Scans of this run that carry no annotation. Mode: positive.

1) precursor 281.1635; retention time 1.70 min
"Mass","intensity"
"122.032","0.041"
"123.034","0.034"
"149.024","0.561"
"150.027","0.909"
"151.028","1.000"
"206.089","0.099"
"207.092","0.214"
"281.167","0.345"

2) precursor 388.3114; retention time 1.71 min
"Mass","intensity"
"59.064","0.273"
"129.055","0.268"
"307.232","0.396"
"321.276","0.290"
"339.255","0.445"
"353.312","0.242"
"371.221","0.233"
"371.279","0.218"
"371.318","1.000"
"388.311","0.829"

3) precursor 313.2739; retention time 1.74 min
"Mass","intensity"
"91.055","0.830"
"149.023","1.000"
"205.087","0.243"
"239.075","0.031"
"253.250","0.037"
"313.271","0.059"

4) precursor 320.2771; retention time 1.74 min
"Mass","intensity"
"57.072","0.063"
"121.013","0.188"
"203.094","0.173"
"211.206","0.238"
"271.221","0.062"
"285.170","0.652"
"285.242","1.000"
"302.215","0.070"
"303.178","0.087"
"303.253","0.476"

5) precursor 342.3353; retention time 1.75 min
"Mass","intensity"
"283.261","0.818"
"301.140","1.000"
"307.267","0.033"
"325.273","0.050"
"342.336","0.685"

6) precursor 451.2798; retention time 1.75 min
"Mass","intensity"
"59.063","0.071"
"173.077","0.031"
"293.183","0.026"
"297.297","0.018"
"325.228","0.074"
"325.241","0.035"
"407.171","0.027"
"433.257","0.025"
"433.346","0.044"
"451.285","1.000"

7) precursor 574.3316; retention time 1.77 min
"Mass","intensity"
"149.022","0.464"
"205.086","0.327"
"279.159","1.000"
"296.184","0.039"
"557.289","0.047"
"574.325","0.191"

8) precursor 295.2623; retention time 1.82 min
"Mass","intensity"
"128.063","0.150"
"149.023","1.000"
"162.099","0.234"
"193.923","0.184"
"205.082","0.347"
"221.112","0.126"
"222.119","0.186"
"237.107","0.136"
"278.187","0.221"
"279.155","0.216"

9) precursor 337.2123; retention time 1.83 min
"Mass","intensity"
"59.063","1.000"
"151.094","0.038"
"279.091","0.036"
"320.290","0.096"
"337.213","0.558"

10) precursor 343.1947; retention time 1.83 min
"Mass","intensity"
"105.003","0.012"
"145.033","0.011"
"163.074","0.027"
"256.169","0.012"
"283.264","0.026"
"284.271","0.116"
"301.140","0.021"
"302.144","0.159"
"327.080","0.011"
"343.195","1.000"

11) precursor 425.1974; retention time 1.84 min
"Mass","intensity"
"89.061","0.019"
"133.083","0.046"
"239.149","0.049"
"240.152","0.052"
"343.192","0.029"
"407.274","0.027"
"407.346","0.031"
"408.265","0.076"
"408.341","0.298"
"425.201","1.000"

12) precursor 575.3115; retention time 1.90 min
"Mass","intensity"
"59.062","0.069"
"149.023","0.280"
"150.027","0.078"
"205.084","0.148"
"206.090","0.113"
"279.160","0.324"
"280.162","0.329"
"297.240","0.133"
"515.231","0.039"
"575.317","1.000"

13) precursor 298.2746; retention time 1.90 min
"Mass","intensity"
"149.022","0.221"
"150.025","0.449"
"151.028","0.487"
"196.915","0.126"
"207.092","0.139"
"256.968","0.224"
"263.167","0.105"
"281.161","0.155"
"281.183","0.121"
"298.271","1.000"

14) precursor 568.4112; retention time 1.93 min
"Mass","intensity"
"184.072","0.115"
"492.344","0.053"
"510.356","1.000"
"568.408","0.157"

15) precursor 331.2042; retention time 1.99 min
"Mass","intensity"
"91.056","0.466"
"92.059","0.213"
"149.022","0.589"
"150.027","0.371"
"205.087","0.170"
"206.090","0.174"
"314.148","1.000"
"314.210","0.089"
"314.281","0.116"
"316.182","0.106"

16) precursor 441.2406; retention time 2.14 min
"Mass","intensity"
"59.064","0.055"
"364.148","0.055"
"367.189","0.089"
"381.185","0.061"
"381.211","0.035"
"381.312","0.069"
"383.301","0.096"
"423.361","0.164"
"424.305","0.046"
"441.242","1.000"

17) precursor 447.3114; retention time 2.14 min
"Mass","intensity"
"95.086","0.084"
"123.115","0.061"
"177.088","0.045"
"207.208","0.062"
"257.231","0.063"
"303.233","1.000"
"321.244","0.254"
"374.307","0.088"
"430.315","0.090"
"447.317","0.748"

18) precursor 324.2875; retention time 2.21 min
"Mass","intensity"
"135.118","0.026"
"149.023","0.184"
"205.089","0.068"
"223.107","0.073"
"279.098","0.037"
"279.160","0.227"
"289.170","0.038"
"306.287","0.039"
"307.268","0.097"
"324.285","1.000"

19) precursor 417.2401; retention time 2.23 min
"Mass","intensity"
"227.180","0.047"
"295.194","0.125"
"296.196","0.169"
"297.200","0.436"
"353.329","0.067"
"357.223","0.093"
"357.255","0.069"
"376.208","0.088"
"399.319","0.230"
"417.242","1.000"

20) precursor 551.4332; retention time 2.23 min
"Mass","intensity"
"295.195","1.000"
"469.293","0.046"
"551.433","0.953"

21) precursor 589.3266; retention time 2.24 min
"Mass","intensity"
"59.064","0.747"
"364.261","0.810"
"425.332","0.953"
"426.334","1.000"
"448.354","0.746"
"529.289","0.810"
"530.292","0.912"
"531.457","0.812"
"571.355","0.842"
"572.331","0.737"

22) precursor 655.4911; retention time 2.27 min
"Mass","intensity"
"279.214","0.147"
"301.140","0.110"
"301.211","1.000"
"377.266","0.594"
"399.248","0.097"
"535.455","0.333"
"573.408","0.045"
"595.506","0.455"
"596.339","0.079"
"613.514","0.087"

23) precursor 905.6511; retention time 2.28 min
"Mass","intensity"
"649.403","0.148"
"845.620","1.000"
"905.648","0.059"

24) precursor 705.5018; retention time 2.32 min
"Mass","intensity"
"301.141","0.155"
"301.211","0.215"
"427.285","1.000"
"664.373","0.044"
"664.397","0.055"
"705.503","0.479"

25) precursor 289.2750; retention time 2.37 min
"Mass","intensity"
"71.089","0.094"
"111.086","0.220"
"151.077","0.137"
"226.191","0.209"
"229.228","0.168"
"244.184","0.174"
"254.214","0.222"
"272.123","0.229"
"272.246","0.138"
"289.272","1.000"

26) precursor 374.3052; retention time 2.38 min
"Mass","intensity"
"293.242","0.085"
"311.307","0.057"
"312.325","0.560"
"321.276","0.063"
"339.257","0.255"
"339.292","0.183"
"339.330","0.054"
"357.225","0.166"
"357.255","0.094"
"374.304","1.000"

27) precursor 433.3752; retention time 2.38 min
"Mass","intensity"
"59.062","0.016"
"119.088","0.024"
"123.114","0.036"
"294.244","0.041"
"360.293","0.256"
"398.346","0.017"
"415.283","0.015"
"416.229","0.040"
"416.319","0.015"
"433.377","1.000"

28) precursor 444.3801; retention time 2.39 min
"Mass","intensity"
"59.063","1.000"
"185.120","0.304"
"322.206","0.187"
"377.316","0.203"
"391.324","0.206"
"395.305","0.182"
"403.219","0.610"
"409.302","0.224"
"427.334","0.499"
"427.373","0.306"

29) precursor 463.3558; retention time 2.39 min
"Mass","intensity"
"59.062","0.053"
"88.112","0.040"
"286.245","0.063"
"301.146","0.088"
"380.219","0.033"
"403.216","0.883"
"404.223","0.052"
"428.315","0.106"
"445.381","0.029"
"463.355","1.000"

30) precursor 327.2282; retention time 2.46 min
"Mass","intensity"
"98.985","0.029"
"152.065","0.009"
"174.990","0.020"
"215.024","0.017"
"251.002","0.011"
"251.052","0.008"
"309.305","0.008"
"310.280","0.013"
"310.307","0.016"
"327.228","1.000"

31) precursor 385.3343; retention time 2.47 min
"Mass","intensity"
"59.063","0.119"
"123.117","0.070"
"324.326","1.000"
"325.213","0.073"
"326.316","0.071"
"348.780","0.073"
"350.306","0.073"
"367.302","0.062"
"368.330","0.058"
"385.333","0.612"

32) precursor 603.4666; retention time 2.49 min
"Mass","intensity"
"239.137","0.029"
"321.211","0.919"
"365.259","0.042"
"542.223","0.082"
"568.383","0.048"
"585.398","0.041"
"586.333","0.030"
"586.363","0.030"
"603.468","1.000"

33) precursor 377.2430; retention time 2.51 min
"Mass","intensity"
"123.118","0.035"
"217.055","0.019"
"256.964","0.107"
"261.043","0.021"
"334.169","0.012"
"335.222","0.009"
"336.186","0.168"
"336.291","0.016"
"340.775","0.011"
"377.240","1.000"

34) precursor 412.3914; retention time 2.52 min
"Mass","intensity"
"59.063","0.266"
"353.264","0.134"
"363.285","0.053"
"371.223","0.420"
"376.314","0.071"
"377.347","0.148"
"394.310","0.042"
"395.095","0.032"
"395.322","0.069"
"412.390","1.000"

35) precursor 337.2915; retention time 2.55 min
"Mass","intensity"
"59.063","0.381"
"337.292","1.000"

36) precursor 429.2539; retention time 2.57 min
"Mass","intensity"
"295.194","0.979"
"369.233","0.127"
"429.254","1.000"

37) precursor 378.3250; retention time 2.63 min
"Mass","intensity"
"100.112","0.253"
"123.116","0.123"
"255.241","0.073"
"285.172","0.039"
"295.180","0.053"
"329.201","0.042"
"337.292","0.634"
"343.266","0.057"
"361.321","0.055"
"378.325","1.000"

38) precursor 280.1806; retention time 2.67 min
"Mass","intensity"
"121.028","0.044"
"122.032","0.039"
"149.023","1.000"
"150.026","0.987"
"205.086","0.059"
"206.089","0.172"

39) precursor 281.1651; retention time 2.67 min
"Mass","intensity"
"121.026","0.044"
"122.031","0.042"
"123.034","0.031"
"149.023","0.521"
"150.026","0.785"
"151.028","1.000"
"205.085","0.045"
"206.088","0.094"
"207.089","0.191"
"281.166","0.338"

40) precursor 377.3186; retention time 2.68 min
"Mass","intensity"
"99.092","0.033"
"123.116","0.090"
"149.022","0.034"
"217.049","0.064"
"256.963","0.341"
"261.046","0.081"
"340.764","0.060"
"342.305","0.039"
"360.315","0.064"
"377.318","1.000"

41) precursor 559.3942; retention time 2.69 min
"Mass","intensity"
"59.063","0.105"
"291.148","0.016"
"321.203","0.025"
"379.292","0.014"
"455.210","0.015"
"460.353","0.015"
"485.200","0.015"
"542.390","0.016"
"542.418","0.022"
"559.396","1.000"

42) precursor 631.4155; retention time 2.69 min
"Mass","intensity"
"301.142","1.000"
"353.239","0.034"
"353.266","0.226"
"392.247","0.032"
"596.414","0.108"
"614.442","0.032"

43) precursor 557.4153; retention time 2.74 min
"Mass","intensity"
"59.062","0.177"
"89.060","0.165"
"133.084","0.353"
"177.113","0.260"
"199.127","0.190"
"371.231","0.182"
"453.220","0.145"
"540.406","0.252"
"548.902","1.000"
"549.402","0.313"

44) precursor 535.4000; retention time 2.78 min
"Mass","intensity"
"89.060","0.029"
"133.086","0.031"
"177.112","0.027"
"398.042","0.029"
"406.259","0.041"
"414.952","0.033"
"475.280","0.025"
"475.303","0.025"
"526.891","0.162"
"535.399","1.000"

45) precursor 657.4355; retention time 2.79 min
"Mass","intensity"
"301.142","1.000"
"379.280","0.191"
"493.223","0.035"

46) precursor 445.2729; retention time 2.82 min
"Mass","intensity"
"59.062","1.000"
"301.145","0.159"
"358.288","0.130"
"371.218","0.242"
"371.230","0.686"
"371.253","0.132"
"379.273","0.178"
"385.278","0.135"
"428.340","0.213"
"428.359","0.284"

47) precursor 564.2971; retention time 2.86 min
"Mass","intensity"
"173.083","0.144"
"392.288","0.237"
"399.334","0.040"
"443.227","0.489"
"443.254","0.115"
"443.269","0.035"
"461.233","0.053"
"504.281","1.000"
"529.389","0.038"
"564.304","0.561"

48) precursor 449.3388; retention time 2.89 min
"Mass","intensity"
"59.063","0.375"
"88.113","0.032"
"123.120","0.042"
"249.179","0.013"
"363.310","0.016"
"376.324","0.132"
"414.292","0.015"
"431.387","0.013"
"432.319","0.025"
"449.340","1.000"

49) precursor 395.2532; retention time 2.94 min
"Mass","intensity"
"195.121","0.316"
"196.127","0.216"
"321.210","0.673"
"335.224","1.000"
"335.268","0.194"
"377.132","0.285"
"377.286","0.439"
"377.343","0.570"
"378.268","0.426"
"378.330","0.449"

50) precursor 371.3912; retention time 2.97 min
"Mass","intensity"
"59.062","0.065"
"325.330","0.139"
"326.332","0.627"
"371.390","1.000"

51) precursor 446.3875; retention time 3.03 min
"Mass","intensity"
"59.063","0.181"
"333.292","0.108"
"397.318","0.204"
"405.312","0.348"
"411.308","0.273"
"414.335","0.088"
"428.346","0.111"
"429.321","0.104"
"429.369","0.119"
"446.382","1.000"

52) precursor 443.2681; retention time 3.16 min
"Mass","intensity"
"256.267","0.062"
"309.210","0.434"
"323.226","1.000"
"383.248","0.250"
"425.375","0.213"
"443.263","0.741"

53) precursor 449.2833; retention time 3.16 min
"Mass","intensity"
"59.062","0.641"
"104.991","0.067"
"307.242","0.052"
"315.233","0.041"
"367.283","1.000"
"389.261","0.351"

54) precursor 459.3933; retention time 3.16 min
"Mass","intensity"
"59.062","0.225"
"267.126","0.053"
"301.132","0.052"
"325.196","0.042"
"399.314","0.055"
"424.344","0.100"
"441.368","0.078"
"442.324","0.049"
"442.379","0.049"
"459.393","1.000"

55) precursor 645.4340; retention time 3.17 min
"Mass","intensity"
"301.141","1.000"
"367.279","0.130"
"610.447","0.038"
"645.439","0.448"

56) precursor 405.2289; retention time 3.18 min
"Mass","intensity"
"123.114","0.052"
"237.240","0.070"
"322.216","0.053"
"323.226","1.000"
"345.213","0.051"
"345.293","0.055"
"364.242","0.077"
"364.258","0.056"
"368.803","0.053"
"405.229","0.879"

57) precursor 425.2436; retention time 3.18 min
"Mass","intensity"
"80.948","0.059"
"323.226","0.281"
"324.229","1.000"
"343.193","0.100"
"365.254","0.047"
"367.286","0.113"
"384.188","0.035"
"384.247","0.126"
"384.277","0.057"
"425.244","0.314"

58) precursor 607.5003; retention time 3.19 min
"Mass","intensity"
"301.142","0.477"
"323.227","0.958"
"329.243","0.309"
"607.497","1.000"

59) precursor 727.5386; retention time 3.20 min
"Mass","intensity"
"309.212","0.132"
"323.227","0.090"
"383.249","0.057"
"443.269","0.190"
"607.497","0.124"
"667.523","1.000"
"727.543","0.123"

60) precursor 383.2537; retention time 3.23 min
"Mass","intensity"
"301.141","0.087"
"323.227","1.000"
"383.258","0.404"

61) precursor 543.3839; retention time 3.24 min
"Mass","intensity"
"149.075","0.073"
"294.284","0.066"
"319.261","0.038"
"336.288","0.183"
"413.320","1.000"
"439.215","0.030"
"483.228","0.031"
"525.369","0.475"
"526.421","0.078"
"543.377","0.681"

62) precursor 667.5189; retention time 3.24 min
"Mass","intensity"
"309.212","0.132"
"323.225","0.504"
"323.317","0.026"
"372.326","0.025"
"383.249","0.034"
"552.511","0.198"
"607.383","0.024"
"607.498","0.527"
"667.516","1.000"

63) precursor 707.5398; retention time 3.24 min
"Mass","intensity"
"317.106","0.098"
"362.343","0.105"
"413.267","0.095"
"423.274","0.070"
"429.244","0.114"
"647.449","0.194"
"647.467","0.178"
"663.456","0.179"
"689.475","0.100"
"707.541","1.000"

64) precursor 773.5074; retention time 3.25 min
"Mass","intensity"
"317.109","0.068"
"383.311","0.052"
"413.265","0.054"
"489.264","0.081"
"713.448","0.086"
"713.501","0.625"
"713.540","0.089"
"755.483","0.073"
"755.526","0.194"
"773.513","1.000"

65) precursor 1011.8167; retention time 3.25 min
"Mass","intensity"
"667.520","0.939"
"667.559","0.106"
"705.468","0.319"
"727.448","0.324"
"869.522","0.104"
"929.695","0.107"
"951.706","1.000"
"951.730","0.091"
"951.822","0.163"
"1002.032","0.111"

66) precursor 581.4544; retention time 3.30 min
"Mass","intensity"
"59.063","0.115"
"301.140","0.132"
"302.144","0.185"
"303.147","0.119"
"521.208","0.011"
"563.463","0.006"
"581.452","1.000"

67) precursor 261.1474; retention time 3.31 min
"Mass","intensity"
"98.976","1.000"
"99.981","0.310"
"139.996","0.136"
"141.005","0.351"
"159.032","0.174"
"160.047","0.175"
"177.065","0.122"
"201.029","0.489"
"201.064","0.147"
"226.151","0.173"

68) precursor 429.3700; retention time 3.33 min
"Mass","intensity"
"59.063","0.670"
"184.080","0.033"
"295.195","0.035"
"362.320","0.022"
"369.117","0.031"
"412.349","0.050"
"429.373","1.000"

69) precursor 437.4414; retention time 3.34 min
"Mass","intensity"
"149.023","0.483"
"150.024","0.201"
"217.049","0.170"
"261.043","0.561"
"355.252","0.131"
"377.125","1.000"
"377.329","0.318"
"391.280","0.152"
"392.286","0.601"
"420.391","0.103"

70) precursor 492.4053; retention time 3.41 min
"Mass","intensity"
"101.108","0.039"
"102.128","1.000"
"251.048","0.056"
"307.108","0.095"
"363.173","0.256"
"419.239","0.156"
"475.303","0.351"
"492.405","0.752"

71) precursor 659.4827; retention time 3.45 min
"Mass","intensity"
"89.060","0.015"
"133.087","0.026"
"177.111","0.015"
"221.136","0.020"
"269.207","0.014"
"301.140","0.041"
"381.302","0.021"
"650.969","0.107"
"651.478","0.016"
"659.485","1.000"

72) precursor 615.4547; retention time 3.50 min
"Mass","intensity"
"89.060","0.027"
"133.085","0.043"
"177.111","0.033"
"221.138","0.018"
"385.372","0.014"
"480.791","0.014"
"555.310","0.013"
"606.941","0.167"
"607.444","0.046"
"615.454","1.000"

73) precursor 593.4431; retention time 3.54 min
"Mass","intensity"
"89.060","0.037"
"133.086","0.062"
"177.111","0.036"
"221.136","0.021"
"341.340","0.025"
"450.280","0.016"
"458.793","0.025"
"584.929","0.201"
"585.428","0.071"
"593.440","1.000"

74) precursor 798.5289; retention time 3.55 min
"Mass","intensity"
"149.022","0.188"
"167.033","0.054"
"279.158","0.086"
"391.284","1.000"
"408.312","0.050"
"762.514","0.037"
"780.520","0.126"
"798.529","0.873"

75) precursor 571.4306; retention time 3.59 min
"Mass","intensity"
"89.060","0.037"
"133.085","0.059"
"177.112","0.045"
"221.138","0.026"
"413.267","0.058"
"428.264","0.021"
"436.777","0.021"
"562.917","0.236"
"563.419","0.067"
"571.431","1.000"

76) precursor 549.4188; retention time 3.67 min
"Mass","intensity"
"89.060","0.041"
"133.084","0.062"
"177.113","0.046"
"204.979","0.033"
"317.107","0.118"
"406.246","0.031"
"489.250","0.273"
"540.898","0.237"
"541.412","0.030"
"549.416","1.000"

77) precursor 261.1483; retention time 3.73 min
"Mass","intensity"
"88.109","0.149"
"98.975","1.000"
"140.002","0.413"
"140.998","0.113"
"158.993","0.320"
"159.032","0.160"
"160.049","0.160"
"201.063","0.337"
"226.178","0.238"
"244.184","0.248"

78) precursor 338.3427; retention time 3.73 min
"Mass","intensity"
"59.063","0.275"
"60.066","0.052"
"60.083","0.102"
"83.088","0.029"
"256.263","0.125"
"279.157","0.028"
"303.302","0.075"
"320.349","0.030"
"321.320","0.126"
"338.341","1.000"

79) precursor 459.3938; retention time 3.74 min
"Mass","intensity"
"59.062","0.387"
"69.047","0.306"
"88.111","0.118"
"301.138","0.283"
"301.155","0.099"
"364.323","0.059"
"399.317","0.093"
"442.358","0.130"
"442.412","0.065"
"459.389","1.000"

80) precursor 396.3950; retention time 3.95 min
"Mass","intensity"
"59.062","0.660"
"84.082","0.050"
"336.327","0.055"
"338.335","0.074"
"338.349","0.055"
"361.306","0.046"
"364.320","0.046"
"378.362","0.047"
"379.307","0.164"
"396.401","1.000"

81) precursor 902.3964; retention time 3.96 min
"Mass","intensity"
"649.212","0.054"
"689.243","0.061"
"767.290","0.139"
"807.321","0.116"
"885.369","1.000"
"886.368","0.386"
"887.315","0.177"
"887.769","0.032"
"902.395","0.116"

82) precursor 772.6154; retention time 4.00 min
"Mass","intensity"
"184.073","0.068"
"364.264","0.051"
"373.242","0.022"
"595.469","0.030"
"613.485","0.034"
"631.486","0.038"
"736.487","0.037"
"754.502","0.125"
"755.593","0.123"
"772.612","1.000"

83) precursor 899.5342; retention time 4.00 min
"Mass","intensity"
"778.479","0.031"
"885.380","0.133"
"886.359","0.033"
"890.377","0.067"
"891.377","1.000"
"891.459","0.033"
"892.360","0.111"
"892.382","0.274"
"893.411","0.033"
"896.496","0.045"

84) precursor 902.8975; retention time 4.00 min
"Mass","intensity"
"689.244","0.044"
"767.291","0.098"
"768.295","0.113"
"807.325","0.073"
"808.327","0.095"
"885.369","0.827"
"886.373","1.000"
"887.372","0.214"
"888.326","0.043"
"902.899","0.050"

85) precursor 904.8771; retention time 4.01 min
"Mass","intensity"
"769.300","0.053"
"770.305","0.047"
"809.330","0.036"
"810.334","0.040"
"885.371","0.277"
"886.374","0.111"
"887.377","0.477"
"888.379","1.000"
"904.876","0.071"

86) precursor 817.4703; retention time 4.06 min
"Mass","intensity"
"184.073","0.384"
"256.264","0.143"
"375.294","0.442"
"566.516","0.474"
"658.512","0.168"
"676.518","0.116"
"749.583","0.247"
"781.527","0.118"
"799.534","0.384"
"817.478","1.000"

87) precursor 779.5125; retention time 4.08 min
"Mass","intensity"
"184.074","0.030"
"371.323","0.057"
"372.319","0.070"
"389.353","0.059"
"391.285","0.035"
"392.286","0.056"
"576.501","0.053"
"594.522","0.039"
"761.509","0.086"
"779.516","1.000"

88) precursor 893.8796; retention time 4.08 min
"Mass","intensity"
"503.458","0.182"
"767.287","0.062"
"885.365","1.000"
"886.369","0.300"

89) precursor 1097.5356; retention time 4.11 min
"Mass","intensity"
"391.279","0.037"
"767.290","0.042"
"885.367","1.000"
"886.372","0.293"
"902.398","0.241"
"902.908","0.046"
"903.400","0.051"
"907.356","0.038"

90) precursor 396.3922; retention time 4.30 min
"Mass","intensity"
"59.062","1.000"
"109.105","0.076"
"118.089","0.079"
"127.085","0.061"
"149.094","0.083"
"154.032","0.045"
"361.344","0.069"
"379.331","0.230"
"379.360","0.106"
"396.393","0.917"

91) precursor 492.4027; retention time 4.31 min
"Mass","intensity"
"102.128","1.000"
"251.046","0.048"
"307.113","0.059"
"363.173","0.128"
"391.283","0.047"
"418.362","0.054"
"419.235","0.107"
"419.372","0.253"
"475.300","0.204"
"492.404","0.463"

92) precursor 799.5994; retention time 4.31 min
"Mass","intensity"
"149.021","0.042"
"184.072","0.032"
"256.263","0.025"
"391.282","0.128"
"392.288","0.118"
"616.526","0.099"
"740.523","0.107"
"781.535","0.041"
"781.562","0.042"
"799.589","1.000"

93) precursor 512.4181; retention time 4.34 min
"Mass","intensity"
"89.063","0.037"
"133.084","0.065"
"177.112","0.033"
"327.202","0.357"
"477.258","0.024"
"477.425","0.025"
"494.419","0.031"
"495.392","0.119"
"495.451","0.058"
"512.414","1.000"

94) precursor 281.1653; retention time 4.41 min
"Mass","intensity"
"121.028","0.045"
"122.031","0.044"
"149.022","0.562"
"150.026","0.807"
"151.027","1.000"
"205.084","0.042"
"206.090","0.072"
"207.091","0.185"
"281.164","0.288"

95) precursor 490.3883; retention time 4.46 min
"Mass","intensity"
"99.090","0.462"
"100.113","1.000"
"313.268","0.164"
"318.104","0.580"
"407.205","0.344"
"417.360","0.316"
"455.343","0.264"
"455.379","0.463"
"472.425","0.202"
"473.293","0.269"

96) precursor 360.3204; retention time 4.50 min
"Mass","intensity"
"71.086","0.016"
"95.084","0.015"
"105.034","0.041"
"163.074","0.225"
"239.236","0.222"
"256.263","0.466"
"301.141","0.057"
"316.286","0.100"
"343.149","0.070"
"360.322","1.000"

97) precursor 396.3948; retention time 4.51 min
"Mass","intensity"
"59.063","1.000"
"118.084","0.038"
"118.125","0.038"
"338.344","0.069"
"378.344","0.039"
"379.309","0.049"
"379.345","0.194"
"396.395","0.890"

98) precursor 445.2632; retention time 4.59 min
"Mass","intensity"
"59.063","0.086"
"111.041","0.052"
"164.984","0.129"
"178.996","0.073"
"179.009","0.090"
"410.355","0.077"
"427.253","1.000"
"427.354","0.053"
"428.377","0.181"
"445.270","0.094"

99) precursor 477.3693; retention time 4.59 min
"Mass","intensity"
"59.063","0.217"
"86.073","0.030"
"149.020","0.030"
"168.072","0.011"
"293.134","0.019"
"442.350","0.023"
"445.367","0.017"
"459.417","0.023"
"460.285","0.032"
"477.373","1.000"

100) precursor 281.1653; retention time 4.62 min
"Mass","intensity"
"122.030","0.040"
"149.023","0.554"
"150.026","0.739"
"151.028","1.000"
"205.084","0.053"
"206.089","0.071"
"207.092","0.168"
"281.163","0.248"

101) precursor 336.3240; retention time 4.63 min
"Mass","intensity"
"98.098","0.039"
"151.094","0.037"
"253.165","0.063"
"276.131","0.025"
"277.155","0.025"
"301.162","0.026"
"308.293","0.026"
"319.079","0.033"
"319.285","0.106"
"336.327","1.000"

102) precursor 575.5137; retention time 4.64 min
"Mass","intensity"
"133.137","0.020"
"149.023","0.311"
"150.025","0.100"
"205.085","0.214"
"206.088","0.186"
"279.160","0.320"
"280.161","0.402"
"406.354","0.020"
"543.475","0.023"
"575.514","1.000"

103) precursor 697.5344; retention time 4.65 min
"Mass","intensity"
"59.061","0.020"
"360.321","0.025"
"512.278","0.077"
"580.537","0.025"
"582.556","0.073"
"599.504","0.061"
"624.384","0.029"
"624.422","0.052"
"680.446","0.178"
"697.525","1.000"

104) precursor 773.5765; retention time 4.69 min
"Mass","intensity"
"184.072","0.014"
"256.264","0.011"
"568.526","0.014"
"590.509","0.257"
"714.505","0.259"
"773.577","1.000"

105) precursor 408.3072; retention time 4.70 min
"Mass","intensity"
"149.024","1.000"
"167.035","0.129"
"279.161","0.087"
"391.286","0.540"

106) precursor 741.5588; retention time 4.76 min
"Mass","intensity"
"195.001","0.065"
"517.478","0.026"
"547.476","0.032"
"558.483","0.117"
"569.460","0.046"
"626.524","0.028"
"682.409","0.043"
"682.479","0.200"
"723.495","0.055"
"741.554","1.000"

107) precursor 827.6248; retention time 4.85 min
"Mass","intensity"
"184.073","0.022"
"256.264","0.024"
"644.562","0.130"
"768.554","0.157"
"809.594","0.011"
"827.628","1.000"

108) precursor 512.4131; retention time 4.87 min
"Mass","intensity"
"89.062","0.051"
"133.086","0.072"
"234.122","0.036"
"327.205","0.262"
"463.411","0.068"
"477.424","0.079"
"495.381","0.089"
"495.437","0.108"
"495.471","0.036"
"512.418","1.000"

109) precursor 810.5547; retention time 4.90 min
"Mass","intensity"
"184.073","0.280"
"311.258","0.044"
"621.482","0.137"
"625.503","0.066"
"625.525","0.083"
"669.561","0.160"
"752.501","0.073"
"752.528","0.205"
"792.512","0.043"
"792.587","1.000"

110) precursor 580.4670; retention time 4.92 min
"Mass","intensity"
"59.063","0.181"
"301.142","0.934"
"302.145","1.000"
"545.500","0.055"
"562.472","0.059"
"578.715","0.030"

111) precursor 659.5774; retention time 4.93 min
"Mass","intensity"
"59.061","0.022"
"102.127","0.093"
"386.262","0.013"
"518.496","0.005"
"659.580","1.000"

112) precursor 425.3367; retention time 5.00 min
"Mass","intensity"
"59.069","0.017"
"88.114","0.045"
"239.147","0.020"
"323.210","0.023"
"352.336","0.018"
"380.378","0.044"
"408.352","0.020"
"408.379","0.026"
"408.402","0.039"
"425.340","1.000"

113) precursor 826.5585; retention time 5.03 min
"Mass","intensity"
"184.072","0.187"
"325.273","0.987"
"387.290","1.000"
"391.282","0.049"
"419.318","0.046"
"549.488","0.256"
"637.523","0.060"
"791.533","0.120"
"808.583","0.356"
"809.533","0.452"

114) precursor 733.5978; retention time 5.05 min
"Mass","intensity"
"184.073","0.267"
"455.316","0.050"
"548.479","0.174"
"675.540","1.000"

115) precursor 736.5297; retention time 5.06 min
"Mass","intensity"
"184.073","0.193"
"678.506","1.000"

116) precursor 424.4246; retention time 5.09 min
"Mass","intensity"
"59.062","0.569"
"89.060","0.185"
"133.084","0.266"
"133.091","0.113"
"177.112","0.109"
"239.151","1.000"
"364.303","0.311"
"406.373","0.132"
"407.341","0.766"
"407.388","0.477"

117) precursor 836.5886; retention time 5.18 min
"Mass","intensity"
"184.072","0.108"
"576.507","0.066"
"778.538","1.000"
"836.587","0.372"

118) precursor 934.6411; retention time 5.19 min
"Mass","intensity"
"471.240","0.053"
"527.301","0.095"
"581.238","0.061"
"637.299","0.093"
"675.352","0.052"
"693.364","0.118"
"731.418","0.085"
"749.425","0.207"
"805.488","0.059"
"934.641","1.000"

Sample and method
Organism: Mus musculus
Study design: Macrophages from wild type and RAGE knockout mice were left untreated or exposed to BSA control, palmitate plus oleate, or conditioned media from adipocytes treated with BSA or palmitate plus oleate. The study examines how fatty acids and genotype affect macrophage lipid levels, with 4 replicates per group.
Treatment: adipocyte conditioned medium, BSA
Material: macrophages
Method: QTOF positive mode
Genotype: wild type
Data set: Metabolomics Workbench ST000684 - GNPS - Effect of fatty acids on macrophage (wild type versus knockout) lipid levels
